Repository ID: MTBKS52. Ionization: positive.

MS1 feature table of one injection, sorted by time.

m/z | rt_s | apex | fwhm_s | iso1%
245.875 | 812 | 1.7e1 | 6 | -
100.956 | 812 | 1.0e1 | 6 | -
113.013 | 813 | 3.1e1 | 11 | -
157.081 | 813 | 1.9e1 | 12 | -
531.262 | 814 | 1.5e1 | 11 | -
101.007 | 814 | 1.0e1 | 6 | -
113.966 | 815 | 2.2e1 | 4 | -
258.898 | 815 | 1.3e1 | 5 | -
572.486 | 815 | 1.0e1 | 3 | -
143.958 | 815 | 6.3e1 | 20 | -
509.283 | 815 | 1.2e1 | 3 | -
140.993 | 816 | 4.0e1 | 5 | -
124.961 | 816 | 1.1e1 | 3 | -
114.012 | 816 | 9.1e0 | 9 | -
243.887 | 817 | 3.4e1 | 5 | -
125.967 | 818 | 1.2e1 | 6 | -
223.987 | 818 | 2.9e1 | 3 | -
141.968 | 819 | 6.2e1 | 4 | -
101.505 | 819 | 1.5e1 | 18 | -
186.973 | 820 | 3.5e1 | 7 | -
101.964 | 820 | 9.1e0 | 9 | -
102.031 | 820 | 8.1e0 | 5 | -
311.255 | 820 | 4.2e1 | 10 | -
505.249 | 820 | 2.5e1 | 4 | -
100.958 | 820 | 1.0e1 | 6 | -
128.946 | 821 | 1.3e1 | 4 | -
143.069 | 821 | 1.1e1 | 3 | -
790.558 | 821 | 8.1e0 | 5 | -
141.954 | 822 | 2.7e1 | 3 | -
124.957 | 822 | 1.1e1 | 6 | -
137.961 | 823 | 1.6e1 | 7 | -
522.497 | 823 | 9.1e0 | 3 | -
128.950 | 824 | 1.5e1 | 12 | -
184.983 | 824 | 6.4e1 | 20 | -
140.994 | 825 | 4.6e1 | 17 | -
146.982 | 825 | 9.1e0 | 10 | -
182.960 | 826 | 4.8e1 | 8 | -
746.556 | 827 | 1.0e1 | 4 | -
438.397 | 828 | 1.4e1 | 6 | -
165.985 | 828 | 2.1e1 | 8 | -
313.907 | 828 | 1.3e1 | 5 | -
142.990 | 829 | 2.2e1 | 7 | -
117.960 | 829 | 1.2e1 | 5 | -
243.882 | 829 | 4.3e1 | 8 | -
144.980 | 829 | 1.6e1 | 7 | -
538.529 | 829 | 1.0e1 | 6 | -
100.009 | 830 | 2.7e1 | 5 | -
101.070 | 830 | 2.3e1 | 11 | -
140.954 | 830 | 1.4e1 | 8 | -
154.965 | 831 | 2.0e1 | 4 | -
443.323 | 831 | 1.1e1 | 5 | -
245.883 | 832 | 1.9e1 | 6 | -
492.460 | 832 | 9.4e0 | 3 | -
114.007 | 832 | 1.3e1 | 5 | -
524.366 | 832 | 1.1e1 | 6 | -
588.554 | 833 | 8.1e0 | 4 | -
476.414 | 833 | 1.0e1 | 6 | -
182.963 | 834 | 5.0e1 | 6 | -
125.972 | 834 | 1.2e1 | 7 | -
566.553 | 834 | 1.1e1 | 3 | -
578.543 | 834 | 1.2e1 | 3 | -
178.986 | 834 | 1.2e1 | 4 | -
550.522 | 834 | 1.1e1 | 3 | -
574.533 | 834 | 8.6e0 | 4 | -
524.526 | 835 | 1.2e1 | 5 | -
466.429 | 835 | 1.0e1 | 2 | -
101.507 | 836 | 1.3e1 | 5 | -
508.496 | 836 | 8.5e0 | 5 | -
184.986 | 837 | 6.5e1 | 4 | -
138.972 | 837 | 2.2e1 | 14 | -
100.012 | 837 | 2.1e1 | 10 | -
355.280 | 837 | 1.5e1 | 7 | -
619.435 | 838 | 1.2e1 | 5 | -
186.978 | 838 | 3.7e1 | 10 | -
158.963 | 838 | 2.5e1 | 5 | -
599.397 | 838 | 2.4e1 | 4 | -
101.070 | 838 | 2.1e1 | 11 | -
633.421 | 838 | 1.7e1 | 4 | -
464.409 | 838 | 1.2e1 | 4 | -
674.661 | 838 | 1.1e1 | 4 | -
620.604 | 838 | 9.8e0 | 5 | -
422.370 | 838 | 9.1e0 | 5 | -
553.568 | 838 | 9.1e0 | 4 | -
243.883 | 839 | 4.4e1 | 6 | -
142.989 | 839 | 2.1e1 | 4 | -
144.980 | 839 | 1.3e1 | 4 | -
137.962 | 839 | 1.6e1 | 11 | -
633.409 | 839 | 1.5e1 | 5 | 60
616.389 | 839 | 1.3e1 | 5 | -
146.986 | 839 | 8.1e0 | 6 | -
182.958 | 840 | 5.1e1 | 7 | -
140.950 | 840 | 9.1e0 | 4 | -
101.506 | 840 | 1.1e1 | 9 | -
454.434 | 840 | 9.1e0 | 3 | -
571.466 | 841 | 3.2e1 | 11 | -
592.575 | 841 | 1.2e1 | 4 | 50
457.232 | 841 | 1.1e1 | 4 | -
100.954 | 841 | 1.1e1 | 4 | -
596.634 | 841 | 8.8e0 | 5 | -
618.405 | 841 | 8.2e0 | 7 | -
111.518 | 841 | 5.9e1 | 111 | -
145.953 | 841 | 2.8e1 | 22 | -
241.881 | 841 | 2.3e1 | 3 | -
619.400 | 841 | 1.4e1 | 4 | -
195.994 | 841 | 1.3e1 | 7 | -
245.878 | 842 | 2.0e1 | 4 | -
663.478 | 842 | 1.4e1 | 4 | -
101.005 | 842 | 1.3e1 | 7 | -
485.106 | 843 | 3.3e1 | 3 | 39
284.909 | 843 | 1.8e1 | 5 | -
140.996 | 843 | 4.3e1 | 4 | -
142.988 | 843 | 1.9e1 | 9 | -
575.390 | 843 | 1.7e1 | 4 | -
492.453 | 843 | 1.1e1 | 7 | -
341.255 | 843 | 9.1e0 | 4 | -
634.631 | 843 | 8.1e0 | 4 | -
576.535 | 844 | 1.9e1 | 4 | -
488.415 | 844 | 1.2e1 | 3 | -
600.412 | 844 | 1.1e1 | 5 | -
485.115 | 844 | 2.1e1 | 3 | -
487.358 | 844 | 1.7e1 | 4 | -
564.548 | 845 | 1.8e1 | 6 | -
556.575 | 845 | 8.8e0 | 4 | -
143.066 | 845 | 1.2e1 | 11 | -
644.619 | 845 | 8.7e0 | 5 | -
101.068 | 846 | 2.5e1 | 5 | -
452.415 | 846 | 2.1e1 | 17 | -
522.482 | 846 | 1.0e1 | 4 | -
566.549 | 846 | 1.2e1 | 3 | -
184.983 | 847 | 6.8e1 | 24 | -
115.963 | 847 | 2.4e1 | 7 | -
580.572 | 847 | 1.8e1 | 6 | -
101.011 | 847 | 1.4e1 | 3 | -
156.986 | 847 | 1.1e1 | 6 | -
485.104 | 847 | 1.2e1 | 4 | -
279.230 | 848 | 3.5e1 | 9 | -
101.071 | 848 | 2.1e1 | 6 | -
562.530 | 848 | 2.0e1 | 9 | -
606.593 | 848 | 1.7e1 | 4 | -
765.463 | 848 | 1.1e1 | 4 | -
100.010 | 848 | 1.8e1 | 7 | -
399.304 | 848 | 1.8e1 | 4 | -
538.533 | 849 | 1.7e1 | 5 | -
284.911 | 849 | 2.3e1 | 3 | -
158.962 | 849 | 2.2e1 | 8 | -
572.501 | 849 | 1.5e1 | 4 | -
522.504 | 849 | 1.3e1 | 5 | -
541.541 | 849 | 1.0e1 | 4 | -
113.013 | 850 | 3.8e1 | 43 | -
138.975 | 850 | 1.8e1 | 5 | -
604.586 | 850 | 1.4e1 | 3 | -
478.434 | 850 | 1.8e1 | 4 | -
574.511 | 850 | 1.2e1 | 4 | -
476.418 | 850 | 1.0e1 | 5 | -
114.012 | 851 | 9.1e0 | 10 | -
492.446 | 851 | 1.4e1 | 8 | -
125.971 | 851 | 1.3e1 | 4 | -
128.950 | 851 | 1.1e1 | 7 | -
713.464 | 852 | 1.7e1 | 2 | -
736.438 | 852 | 1.6e1 | 3 | -
137.962 | 852 | 1.5e1 | 4 | -
117.957 | 852 | 1.4e1 | 23 | -
454.441 | 852 | 1.3e1 | 2 | -
610.623 | 852 | 1.2e1 | 3 | -
618.598 | 852 | 1.0e1 | 6 | -
535.499 | 852 | 1.0e1 | 5 | -
497.301 | 852 | 6.7e1 | 9 | -
182.966 | 852 | 5.0e1 | 3 | -
693.463 | 852 | 2.4e1 | 6 | -
487.352 | 852 | 2.3e1 | 5 | -
582.609 | 852 | 8.1e0 | 5 | -
335.260 | 853 | 4.2e1 | 7 | -
385.189 | 853 | 3.0e1 | 4 | -
143.072 | 853 | 1.7e1 | 7 | -
243.885 | 853 | 4.6e1 | 9 | -
141.954 | 853 | 2.7e1 | 3 | -
564.534 | 853 | 1.6e1 | 5 | -
568.573 | 854 | 1.4e1 | 4 | -
646.611 | 854 | 1.2e1 | 4 | -
540.523 | 854 | 1.2e1 | 4 | -
632.403 | 854 | 9.5e0 | 4 | -
497.306 | 855 | 6.8e1 | 5 | 36
813.379 | 855 | 3.1e1 | 6 | -
814.371 | 855 | 2.3e1 | 7 | -
518.461 | 855 | 1.4e1 | 5 | -
526.515 | 855 | 9.2e0 | 4 | -
271.083 | 855 | 3.5e1 | 13 | -
284.907 | 855 | 2.8e1 | 4 | -
113.961 | 855 | 2.5e1 | 10 | -
110.015 | 855 | 2.1e1 | 17 | -
436.388 | 855 | 1.0e1 | 3 | -
625.320 | 855 | 9.1e0 | 4 | -
182.960 | 856 | 4.1e1 | 3 | -
466.442 | 856 | 2.3e1 | 8 | -
145.957 | 856 | 2.1e1 | 5 | -
100.009 | 856 | 2.0e1 | 18 | -
649.390 | 856 | 1.8e1 | 4 | -
667.366 | 856 | 1.6e1 | 7 | -
555.551 | 856 | 1.0e1 | 7 | -
869.299 | 856 | 1.0e1 | 7 | -
